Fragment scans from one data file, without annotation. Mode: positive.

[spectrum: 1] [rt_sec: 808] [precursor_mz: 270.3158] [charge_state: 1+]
186.2238 (2.11)
186.2259 (0.57)
270.3165 (17.07)
270.3191 (100.00)

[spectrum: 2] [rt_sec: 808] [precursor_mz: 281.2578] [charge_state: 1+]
95.0899 (57.70)
97.1022 (64.43)
152.1503 (46.15)
168.1807 (59.60)
238.2538 (100.00)

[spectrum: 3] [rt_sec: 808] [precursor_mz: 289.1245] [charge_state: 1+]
288.1170 (15.16)
289.1237 (44.02)
289.1264 (23.47)
289.1291 (100.00)
289.1318 (13.42)
289.1345 (46.80)

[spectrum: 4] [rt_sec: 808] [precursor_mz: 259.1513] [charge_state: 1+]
140.9946 (16.22)
144.9912 (11.36)
259.1531 (100.00)

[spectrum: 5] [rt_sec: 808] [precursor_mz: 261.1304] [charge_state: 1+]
260.1181 (5.49)
261.0543 (6.82)
261.1309 (35.11)
261.1335 (100.00)
261.1360 (28.69)
261.1871 (2.90)

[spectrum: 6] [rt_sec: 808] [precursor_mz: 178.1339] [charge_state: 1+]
105.0590 (6.90)
108.0802 (6.60)
108.0818 (9.84)
119.0675 (9.24)
137.0243 (7.71)
137.1075 (9.64)
149.1092 (8.63)
178.1319 (14.32)
178.1340 (61.62)
178.1361 (100.00)

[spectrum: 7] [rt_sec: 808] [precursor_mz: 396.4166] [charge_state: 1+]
95.0822 (12.12)
98.0967 (10.89)
102.0949 (2.69)
130.1590 (7.96)
130.1626 (10.03)
297.3009 (9.42)
357.1541 (5.02)
396.4161 (31.08)
396.4192 (34.40)
396.4224 (100.00)

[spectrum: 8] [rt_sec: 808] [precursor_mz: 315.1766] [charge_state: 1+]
118.9762 (6.52)
168.8967 (7.62)
178.9956 (5.41)
201.8854 (5.97)
246.9991 (5.52)
248.0632 (5.97)
255.0508 (6.30)
297.0911 (10.61)
315.1773 (38.11)
315.1801 (100.00)

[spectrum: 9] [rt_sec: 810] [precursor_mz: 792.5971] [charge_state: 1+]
128.1100 (2.25)
128.1458 (20.31)
130.1626 (100.00)
131.1633 (11.04)
131.1670 (5.03)
398.2840 (2.85)
722.5386 (2.14)
748.6130 (2.25)
790.6028 (2.74)
790.6339 (17.38)

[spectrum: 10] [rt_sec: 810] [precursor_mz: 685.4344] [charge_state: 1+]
105.0703 (5.66)
685.4350 (97.41)
685.4391 (100.00)
685.4433 (20.52)

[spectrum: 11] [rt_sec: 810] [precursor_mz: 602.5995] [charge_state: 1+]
270.2542 (20.41)
285.2807 (16.06)
600.5894 (26.83)
602.5933 (45.75)
602.6049 (100.00)

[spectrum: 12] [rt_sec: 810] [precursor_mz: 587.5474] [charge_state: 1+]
128.1458 (6.68)
130.1590 (27.27)
131.1670 (3.58)
291.1614 (3.01)
418.4229 (3.83)
585.4890 (3.26)
587.5479 (100.00)

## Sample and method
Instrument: timsTOF fleX
Run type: blank
Method: timsTOF fleX
Data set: TIMSCONVERT Raw Data LC-TIMS-MS/MS MALDI-TIMS-qTOF-DD MAALDI-TIMS-qTOF-IMS
Tags: timsconvert, penicillium, vibrio cholerae
Repository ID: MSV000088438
